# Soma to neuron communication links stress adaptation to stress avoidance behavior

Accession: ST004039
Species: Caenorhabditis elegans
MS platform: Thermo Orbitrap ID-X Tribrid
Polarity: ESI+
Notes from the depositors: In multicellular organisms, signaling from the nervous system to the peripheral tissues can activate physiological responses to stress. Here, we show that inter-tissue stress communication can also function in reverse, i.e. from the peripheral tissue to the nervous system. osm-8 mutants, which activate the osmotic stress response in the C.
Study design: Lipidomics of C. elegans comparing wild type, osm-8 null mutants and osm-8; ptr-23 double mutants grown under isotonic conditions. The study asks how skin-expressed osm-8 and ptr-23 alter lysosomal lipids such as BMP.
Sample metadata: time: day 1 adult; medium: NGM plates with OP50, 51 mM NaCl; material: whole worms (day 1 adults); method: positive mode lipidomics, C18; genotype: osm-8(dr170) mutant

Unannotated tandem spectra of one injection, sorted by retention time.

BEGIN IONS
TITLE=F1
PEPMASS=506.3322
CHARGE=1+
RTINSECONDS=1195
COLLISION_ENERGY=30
88.112 100
95.056 14
191.033 15
462.772 14
END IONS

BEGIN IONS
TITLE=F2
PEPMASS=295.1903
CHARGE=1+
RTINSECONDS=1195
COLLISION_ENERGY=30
70.976 90
109.101 100
147.037 85
277.149 89
280.896 84
END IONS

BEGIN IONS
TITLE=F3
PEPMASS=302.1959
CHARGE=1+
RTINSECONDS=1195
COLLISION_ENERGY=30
58.341 100
61.838 87
END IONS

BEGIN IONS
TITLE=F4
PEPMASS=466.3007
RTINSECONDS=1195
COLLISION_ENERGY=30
74.097 39
85.066 48
88.112 100
97.065 43
194.821 38
END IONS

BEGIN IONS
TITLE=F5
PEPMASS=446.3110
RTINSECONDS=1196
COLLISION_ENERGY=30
88.112 100
100.174 10
103.566 9
118.690 10
126.663 11
131.772 11
141.421 14
END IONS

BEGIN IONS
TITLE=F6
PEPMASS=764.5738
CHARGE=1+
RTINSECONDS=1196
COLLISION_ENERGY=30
102.127 100
103.131 12
178.109 5
516.753 6
END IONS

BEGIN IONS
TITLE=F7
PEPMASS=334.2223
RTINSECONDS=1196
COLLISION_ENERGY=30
62.979 87
74.946 100
97.065 98
148.901 84
303.130 85
END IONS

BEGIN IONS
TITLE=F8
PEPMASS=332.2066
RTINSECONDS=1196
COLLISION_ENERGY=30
53.079 64
53.633 56
54.643 51
85.749 56
88.112 100
151.453 64
165.575 66
281.473 60
END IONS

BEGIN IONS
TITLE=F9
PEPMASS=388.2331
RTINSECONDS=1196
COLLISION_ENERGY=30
57.033 12
88.112 100
102.127 22
204.261 13
END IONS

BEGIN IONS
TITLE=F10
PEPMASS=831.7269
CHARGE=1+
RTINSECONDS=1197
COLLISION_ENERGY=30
110.855 62
184.074 100
226.886 72
429.672 64
END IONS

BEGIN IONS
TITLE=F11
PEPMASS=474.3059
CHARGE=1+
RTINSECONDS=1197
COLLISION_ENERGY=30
51.560 17
54.670 16
73.208 14
88.112 100
125.296 14
235.434 18
402.913 16
END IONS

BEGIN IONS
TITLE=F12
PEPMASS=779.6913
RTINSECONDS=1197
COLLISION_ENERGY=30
109.101 52
117.134 43
118.123 97
143.921 39
521.443 46
534.460 51
535.461 100
536.464 67
END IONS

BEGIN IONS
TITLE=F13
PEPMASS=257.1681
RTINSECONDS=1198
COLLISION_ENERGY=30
123.522 15
181.865 14
188.559 14
227.424 17
257.167 100
END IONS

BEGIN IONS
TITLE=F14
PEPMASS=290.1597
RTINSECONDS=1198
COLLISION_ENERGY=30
119.973 51
167.107 58
169.084 80
187.977 78
205.987 100
END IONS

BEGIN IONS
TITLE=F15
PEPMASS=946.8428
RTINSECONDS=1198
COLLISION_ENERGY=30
130.174 83
184.073 92
267.788 71
283.085 74
325.883 71
630.930 100
686.519 90
END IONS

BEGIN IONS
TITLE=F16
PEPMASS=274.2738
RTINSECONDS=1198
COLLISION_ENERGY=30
63.897 12
88.398 12
126.352 13
137.439 13
185.753 12
213.363 12
244.521 12
274.274 100
END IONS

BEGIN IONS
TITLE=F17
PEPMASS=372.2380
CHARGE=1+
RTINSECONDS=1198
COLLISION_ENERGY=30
69.918 16
88.112 100
102.127 31
178.091 17
END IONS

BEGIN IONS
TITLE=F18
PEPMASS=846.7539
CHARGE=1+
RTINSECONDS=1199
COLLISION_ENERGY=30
107.164 100
END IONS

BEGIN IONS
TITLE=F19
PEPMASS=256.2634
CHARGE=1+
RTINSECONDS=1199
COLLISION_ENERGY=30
135.826 7
194.008 13
256.263 100
END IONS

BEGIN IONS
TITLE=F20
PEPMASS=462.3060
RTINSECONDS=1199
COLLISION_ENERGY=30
69.886 17
88.112 100
102.128 54
108.899 17
END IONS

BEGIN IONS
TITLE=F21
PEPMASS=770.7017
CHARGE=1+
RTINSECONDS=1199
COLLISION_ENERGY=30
389.317 72
411.994 79
481.191 71
530.419 100
END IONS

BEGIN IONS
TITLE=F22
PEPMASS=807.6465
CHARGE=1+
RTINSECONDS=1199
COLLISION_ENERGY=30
184.074 6
539.409 7
559.472 7
567.439 5
567.814 5
581.455 9
623.751 5
760.990 5
807.647 100
END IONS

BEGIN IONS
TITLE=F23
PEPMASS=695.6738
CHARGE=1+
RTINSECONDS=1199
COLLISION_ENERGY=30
90.404 100
END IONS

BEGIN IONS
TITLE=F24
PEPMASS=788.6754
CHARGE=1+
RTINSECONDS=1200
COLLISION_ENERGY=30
135.116 45
184.074 80
310.371 42
531.443 100
547.474 92
626.710 57
END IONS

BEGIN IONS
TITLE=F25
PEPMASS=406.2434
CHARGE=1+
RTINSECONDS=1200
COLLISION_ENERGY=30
54.451 28
56.103 30
64.247 28
85.830 32
88.112 100
99.287 30
102.128 65
115.748 28
139.284 29
178.690 34
END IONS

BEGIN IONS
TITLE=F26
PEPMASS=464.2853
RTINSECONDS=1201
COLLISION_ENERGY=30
74.096 100
82.480 7
88.112 22
106.379 7
112.802 9
192.364 8
228.318 7
END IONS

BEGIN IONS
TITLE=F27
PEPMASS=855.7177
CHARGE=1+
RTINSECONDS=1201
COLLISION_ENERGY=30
138.733 82
156.547 84
184.073 88
199.450 79
695.091 100
END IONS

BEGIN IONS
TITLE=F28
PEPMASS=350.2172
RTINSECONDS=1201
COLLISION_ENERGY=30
101.060 100
164.239 88
END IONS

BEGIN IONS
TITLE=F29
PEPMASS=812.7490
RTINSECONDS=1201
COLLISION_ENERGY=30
88.112 100
143.932 54
147.863 72
357.308 62
807.670 66
END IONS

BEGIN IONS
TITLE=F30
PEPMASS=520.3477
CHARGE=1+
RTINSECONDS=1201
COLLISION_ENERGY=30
59.976 31
88.112 100
102.127 57
415.965 28
END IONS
